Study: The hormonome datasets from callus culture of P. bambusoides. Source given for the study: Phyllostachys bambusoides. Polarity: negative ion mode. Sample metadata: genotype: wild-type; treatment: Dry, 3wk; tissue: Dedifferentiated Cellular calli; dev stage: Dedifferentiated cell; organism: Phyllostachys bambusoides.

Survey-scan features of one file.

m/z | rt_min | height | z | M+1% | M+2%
331.204 | 17.03 | 1.5e3 | - | - | -
331.192 | 17.04 | 4.1e3 | - | - | -
333.111 | 17.05 | 1.9e3 | - | - | -
331.131 | 17.09 | 1.7e3 | - | - | -
333.156 | 17.11 | 5.8e3 | - | - | -
333.182 | 17.11 | 2.3e3 | - | - | -
331.204 | 17.11 | 1.6e3 | - | - | -
331.104 | 17.13 | 4.1e3 | - | - | -
333.208 | 17.15 | 2.7e3 | - | - | -
333.147 | 17.18 | 2.9e3 | - | - | -
333.111 | 17.21 | 1.4e3 | - | - | -
331.119 | 17.24 | 1.2e5 | - | - | -
331.249 | 17.25 | 4.2e4 | - | - | -
333.098 | 17.27 | 1.9e3 | - | - | -
333.229 | 17.30 | 2.7e3 | - | - | -
330.984 | 17.34 | 1.4e3 | - | - | -
333.182 | 17.37 | 1.6e3 | - | - | -
331.156 | 17.37 | 1.2e4 | - | - | -
333.147 | 17.39 | 2.5e3 | - | - | -
333.031 | 17.45 | 8.9e3 | - | - | -
331.240 | 17.50 | 2.3e6 | - | - | -
333.245 | 17.50 | 1.7e4 | - | - | -
333.192 | 17.55 | 6.3e4 | - | - | -
333.229 | 17.58 | 2.1e3 | - | - | -
331.192 | 17.59 | 6.4e3 | - | - | -
333.099 | 17.59 | 1.9e3 | - | - | -
330.984 | 17.60 | 1.2e3 | - | - | -
333.110 | 17.60 | 1.6e3 | - | - | -
331.203 | 17.66 | 2.6e3 | - | - | -
331.260 | 17.68 | 9.1e3 | - | - | -
331.223 | 17.68 | 6.4e3 | - | - | -
333.099 | 17.69 | 1.4e3 | - | - | -
331.256 | 17.70 | 5.5e3 | - | - | -
333.182 | 17.74 | 2.3e3 | - | - | -
331.192 | 17.75 | 1.7e3 | - | - | -
333.229 | 17.75 | 1.9e3 | - | - | -
333.099 | 17.77 | 1.5e3 | - | - | -
331.192 | 17.84 | 1.8e3 | - | - | -
333.219 | 17.85 | 1.6e3 | - | - | -
333.099 | 17.87 | 2.1e3 | - | - | -
331.177 | 17.89 | 7.8e4 | - | - | -
331.070 | 17.97 | 2.9e3 | - | - | -
333.168 | 17.99 | 2.2e6 | - | - | -
331.192 | 18.00 | 3.0e3 | - | - | -
330.984 | 18.04 | 2.3e3 | - | - | -
331.249 | 18.18 | 4.2e4 | - | - | -
333.135 | 18.21 | 9.3e3 | - | - | -
333.207 | 18.21 | 1.8e3 | - | - | -
333.050 | 18.22 | 2.0e3 | - | - | -
333.075 | 18.24 | 4.5e3 | - | - | -
331.177 | 18.25 | 5.2e4 | - | - | -
331.118 | 18.26 | 7.4e3 | - | - | -
333.182 | 18.29 | 1.7e3 | - | - | -
331.155 | 18.33 | 1.4e4 | - | - | -
333.050 | 18.35 | 1.2e3 | - | - | -
333.229 | 18.37 | 4.2e3 | - | - | -
333.156 | 18.38 | 6.2e3 | - | - | -
333.120 | 18.38 | 3.0e3 | - | - | -
331.000 | 18.39 | 1.2e4 | - | - | -
333.023 | 18.39 | 1.5e3 | - | - | -
331.140 | 18.42 | 1.3e4 | - | - | -
333.183 | 18.42 | 1.3e3 | - | - | -
331.167 | 18.43 | 2.0e3 | - | - | -
331.104 | 18.47 | 5.1e3 | - | - | -
331.192 | 18.47 | 1.8e3 | - | - | -
333.147 | 18.49 | 1.5e3 | - | - | -
328.140 | 18.52 | 2.4e3 | - | - | -
322.070 | 18.53 | 2.9e3 | - | - | -
328.120 | 18.53 | 4.2e3 | - | - | -
322.212 | 18.58 | 1.2e3 | - | - | -
322.138 | 18.60 | 1.9e3 | - | - | -
322.070 | 18.61 | 1.7e3 | - | - | -
328.177 | 18.66 | 7.4e3 | - | - | -
322.138 | 18.68 | 1.9e3 | - | - | -
328.089 | 18.70 | 1.6e3 | - | - | -
328.139 | 18.80 | 9.3e3 | - | - | -
328.118 | 18.80 | 2.8e3 | - | - | -
328.223 | 18.85 | 5.8e5 | - | - | -
328.249 | 18.99 | 1.3e3 | - | - | -
322.203 | 19.00 | 9.7e3 | - | - | -
328.149 | 19.09 | 2.7e3 | - | - | -
322.130 | 19.10 | 1.2e4 | - | - | -
322.151 | 19.18 | 1.5e3 | - | - | -
328.139 | 19.26 | 5.3e3 | - | - | -
328.149 | 19.32 | 1.9e3 | - | - | -
322.094 | 19.34 | 2.3e3 | - | - | -
322.175 | 19.37 | 8.4e3 | - | - | -
328.177 | 19.39 | 3.9e3 | - | - | -
322.130 | 19.46 | 3.5e4 | - | - | -
322.094 | 19.50 | 1.5e3 | - | - | -
322.107 | 19.52 | 3.3e3 | - | - | -
322.166 | 19.53 | 7.3e3 | - | - | -
328.223 | 19.54 | 4.8e6 | - | - | -
322.203 | 19.58 | 2.7e4 | - | - | -
328.149 | 19.64 | 3.7e3 | - | - | -
328.249 | 19.73 | 2.8e3 | - | - | -
328.168 | 19.73 | 1.6e3 | - | - | -
328.178 | 19.77 | 2.7e3 | - | - | -
322.094 | 19.79 | 1.6e3 | - | - | -
328.249 | 19.81 | 2.8e3 | - | - | -
328.149 | 19.82 | 2.5e3 | - | - | -
322.130 | 19.86 | 2.8e3 | - | - | -
328.177 | 19.87 | 2.2e3 | - | - | -
328.120 | 19.90 | 2.4e3 | - | - | -
322.211 | 19.96 | 4.1e3 | - | - | -
322.136 | 20.02 | 2.3e4 | - | - | -
328.149 | 20.05 | 3.1e3 | - | - | -
322.115 | 20.07 | 1.4e3 | - | - | -
322.187 | 20.13 | 1.1e3 | - | - | -
322.187 | 20.22 | 1.4e3 | - | - | -
328.177 | 20.24 | 1.8e3 | - | - | -
328.156 | 20.43 | 2.3e3 | - | - | -
322.094 | 20.44 | 1.3e3 | - | - | -
